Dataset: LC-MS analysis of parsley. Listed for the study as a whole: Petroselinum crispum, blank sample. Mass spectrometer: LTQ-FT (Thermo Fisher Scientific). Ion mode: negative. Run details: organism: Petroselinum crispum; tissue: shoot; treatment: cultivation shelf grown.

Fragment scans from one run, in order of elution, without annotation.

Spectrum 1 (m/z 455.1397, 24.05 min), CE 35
strong (>30%): 339.2437
medium (5-30%): 409.2287
weak (<5%): 341.3092 366.8384 393.1208 394.9376

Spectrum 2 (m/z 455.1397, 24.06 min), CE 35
strong (>30%): 341.2201
medium (5-30%): 411.1175 439.1212
weak (<5%): 255.2117 295.0664 340.0690 413.2227

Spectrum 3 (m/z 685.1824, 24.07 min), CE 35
strong (>30%): 625.2943 667.2593
medium (5-30%): 321.1810 521.3303 539.1948 581.1595
weak (<5%): 303.3302 344.9608 362.9946 479.2082 497.1444 509.1917 513.1991

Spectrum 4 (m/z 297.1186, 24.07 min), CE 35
strong (>30%): 251.0714
medium (5-30%): 114.9517 181.0620
weak (<5%): 253.0707 279.0771

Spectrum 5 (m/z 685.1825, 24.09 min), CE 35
strong (>30%): 625.2215 667.2440
medium (5-30%): 302.9794 321.0875 344.9990 363.1949 479.0276 521.2323 539.1142 581.2299
weak (<5%): 485.2010 497.1871 504.1005 623.1319

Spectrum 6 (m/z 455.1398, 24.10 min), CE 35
strong (>30%): 341.1667
weak (<5%): 339.1204 369.3238 413.3419

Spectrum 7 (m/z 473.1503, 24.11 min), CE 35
strong (>30%): 427.0831
medium (5-30%): 306.0052 340.1794 341.2382 357.0292 389.2930 409.2323 429.0949 454.5078 455.1841
weak (<5%): 133.0182 272.2827 311.2332 314.2993 343.1411 381.2339 383.3993 386.9151 393.3695 424.4328 435.2229 437.2027

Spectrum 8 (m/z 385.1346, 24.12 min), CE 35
strong (>30%): 340.2438
medium (5-30%): 339.1372

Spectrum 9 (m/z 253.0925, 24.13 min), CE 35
strong (>30%): 207.0524
medium (5-30%): 116.8900
weak (<5%): 115.0284 190.9350

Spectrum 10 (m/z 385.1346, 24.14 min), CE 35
strong (>30%): 339.1734

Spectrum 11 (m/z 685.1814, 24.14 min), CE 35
strong (>30%): 625.2963 667.2802
medium (5-30%): 303.1195 321.0583 345.0510 363.1083 479.1611 521.2637 581.3254 666.6318
weak (<5%): 497.3074 539.0582

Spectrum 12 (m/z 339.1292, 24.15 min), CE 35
strong (>30%): 207.1290
medium (5-30%): 161.0234 293.1606
weak (<5%): 100.8992 233.0803
